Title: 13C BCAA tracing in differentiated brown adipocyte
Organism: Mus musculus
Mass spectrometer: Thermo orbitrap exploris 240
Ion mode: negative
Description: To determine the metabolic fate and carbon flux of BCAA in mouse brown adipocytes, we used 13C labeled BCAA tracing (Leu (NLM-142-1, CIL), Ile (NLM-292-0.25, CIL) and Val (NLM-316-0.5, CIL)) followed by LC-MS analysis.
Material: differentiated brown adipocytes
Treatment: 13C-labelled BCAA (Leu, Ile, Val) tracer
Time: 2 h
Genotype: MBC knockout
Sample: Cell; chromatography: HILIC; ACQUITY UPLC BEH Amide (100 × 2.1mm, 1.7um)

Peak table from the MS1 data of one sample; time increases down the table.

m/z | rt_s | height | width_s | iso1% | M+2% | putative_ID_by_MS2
227.2017 | 43 | 1.2e7 | 3 | 15 | - |
490.3023 | 43 | 1.0e7 | 3 | - | - |
241.2175 | 43 | 5.2e6 | 3 | - | - |
351.2203 | 43 | 4.3e6 | 3 | 17 | - |
225.1861 | 43 | 2.4e6 | 3 | - | - |
269.2487 | 43 | 2.2e6 | 3 | - | - |
213.1860 | 43 | 2.0e6 | 3 | - | - |
379.2519 | 43 | 1.7e6 | 3 | 18 | - |
337.2363 | 43 | 1.7e6 | 3 | 18 | - |
202.0837 | 43 | 1.6e6 | 4 | - | - |
299.2594 | 43 | 1.1e6 | 3 | - | - |
293.1760 | 44 | 8.8e6 | 3 | 17 | - |
356.1711 | 44 | 3.0e6 | 5 | - | - |
110.9758 | 44 | 1.7e6 | 4 | - | - |
217.0031 | 44 | 1.6e6 | 4 | - | - |
229.1446 | 44 | 1.0e6 | 3 | - | - |
209.9491 | 45 | 6.0e6 | 4 | 13 | 13 |
141.0170 | 45 | 5.3e6 | 17 | - | - |
231.9436 | 45 | 1.5e6 | 5 | - | - |
182.0459 | 45 | 1.3e6 | 5 | - | - |
316.9213 | 45 | 1.1e6 | 5 | - | - |
225.9267 | 45 | 1.1e6 | 3 | - | - |
244.8973 | 45 | 1.0e6 | 3 | - | - |
202.9673 | 46 | 9.5e6 | 8 | 9 | 62 | C8H5Cl2O2-
157.1234 | 46 | 6.4e6 | 6 | 11 | - |
158.9774 | 46 | 1.3e6 | 6 | 6 | 63 |
206.9613 | 46 | 9.6e5 | 7 | 10 | - |
129.0558 | 48 | 3.9e6 | 3 | - | - |
217.0790 | 49 | 2.1e6 | 14 | 3 | - |
220.0535 | 51 | 1.3e6 | 13 | - | - |
135.0759 | 52 | 1.4e8 | 6 | - | - |
255.2331 | 53 | 8.9e6 | 4 | 14 | 1 |
253.2174 | 53 | 1.2e6 | 4 | 16 | - |
293.1412 | 53 | 1.2e6 | 12 | - | - |
141.0170 | 55 | 1.8e6 | 5 | - | - |
227.2018 | 55 | 1.3e6 | 4 | 16 | - |
115.0037 | 55 | 1.1e6 | 4 | 8 | - | C4H3O4-
137.0801 | 55 | 9.3e5 | 17 | - | - |
129.0559 | 57 | 9.0e6 | 16 | 6 | 3 | C6H9O3-
199.1705 | 57 | 4.7e6 | 4 | 14 | - |
122.9758 | 57 | 2.1e6 | 4 | - | - | C2H3O4S-
135.0759 | 58 | 1.6e8 | 7 | 0 | - |
188.9516 | 58 | 7.8e7 | 6 | - | - | C7H3Cl2O2-
134.0727 | 58 | 8.2e6 | 15 | - | - |
143.1078 | 58 | 1.2e6 | 4 | 7 | - |
171.1391 | 59 | 1.2e6 | 4 | - | - |
347.0163 | 60 | 1.7e6 | 14 | 9 | 62 |
141.0170 | 60 | 1.6e6 | 17 | - | - |
202.0738 | 60 | 1.2e6 | 9 | - | - |
157.1234 | 61 | 4.1e6 | 4 | 9 | - |
135.0759 | 62 | 1.3e8 | 8 | - | - |
144.9618 | 62 | 8.4e6 | 4 | - | - |
122.9758 | 63 | 2.7e6 | 6 | - | - | C2H3O4S-
129.0194 | 63 | 1.3e6 | 6 | 8 | - | C5H5O4-
146.9589 | 66 | 9.2e6 | 9 | - | - |
202.0850 | 66 | 1.5e6 | 31 | - | - |
144.9618 | 67 | 1.5e7 | 7 | - | - |
120.0569 | 67 | 2.1e6 | 3 | - | - |
202.0788 | 68 | 2.1e8 | 17 | 14 | - |
188.9516 | 68 | 2.0e8 | 10 | 8 | 67 | C7H3Cl2O2-
402.8892 | 68 | 5.0e6 | 15 | - | - |
380.9072 | 68 | 3.3e6 | 13 | 17 | 3 |
404.8863 | 68 | 2.4e6 | 15 | 16 | 22 |
378.9102 | 68 | 2.3e6 | 12 | 19 | 4 |
155.0018 | 68 | 1.2e6 | 9 | - | - |
190.9441 | 68 | 1.0e6 | 15 | - | - |
400.8922 | 68 | 3.8e6 | 15 | 16 | - |
246.9103 | 68 | 1.1e6 | 49 | 9 | 95 |
190.9429 | 68 | 1.0e6 | 12 | - | - |
192.9457 | 69 | 2.3e7 | 16 | 7 | 1 |
144.9618 | 69 | 1.5e7 | 7 | 7 | 66 |
148.9559 | 69 | 1.7e6 | 15 | 8 | - |
275.9264 | 69 | 1.5e6 | 49 | - | - |
284.9397 | 69 | 1.1e6 | 21 | 11 | 70 |
203.0742 | 69 | 9.7e5 | 8 | - | - |
188.9550 | 70 | 3.8e6 | 3 | - | - |
190.9520 | 70 | 2.7e6 | 4 | - | - |
382.9043 | 70 | 1.7e6 | 13 | - | - |
190.9547 | 70 | 1.5e6 | 9 | - | - |
188.9583 | 70 | 1.3e6 | 3 | - | - |
365.0198 | 70 | 1.0e6 | 9 | 14 | 66 |
78.9189 | 71 | 9.2e6 | 3 | - | - |
235.0824 | 71 | 3.1e6 | 8 | 10 | - | C9H15O7-
120.0569 | 72 | 2.6e7 | 4 | - | - |
80.9168 | 72 | 1.2e7 | 5 | - | - |
78.9189 | 73 | 1.1e7 | 5 | - | - |
115.0401 | 73 | 2.4e6 | 4 | - | - |
163.8965 | 73 | 1.2e6 | 6 | - | - |
165.8944 | 73 | 1.1e6 | 7 | - | - |
120.0569 | 76 | 4.1e7 | 10 | - | - |
293.1761 | 76 | 1.8e6 | 9 | 17 | - | C17H25O4-
119.0536 | 77 | 1.6e6 | 10 | - | - |
135.0759 | 78 | 1.3e8 | 10 | 0 | 1 |
134.0726 | 78 | 6.7e6 | 11 | - | - |
202.0832 | 78 | 1.6e6 | 7 | 16 | - |
129.0558 | 79 | 7.6e6 | 11 | 7 | 3 | C6H9O3-
276.1454 | 79 | 6.6e6 | 10 | 13 | - |
122.9758 | 79 | 6.1e6 | 18 | - | - | C2H3O4S-
155.0018 | 79 | 1.5e6 | 6 | - | - |
217.0790 | 79 | 1.3e6 | 11 | - | - |
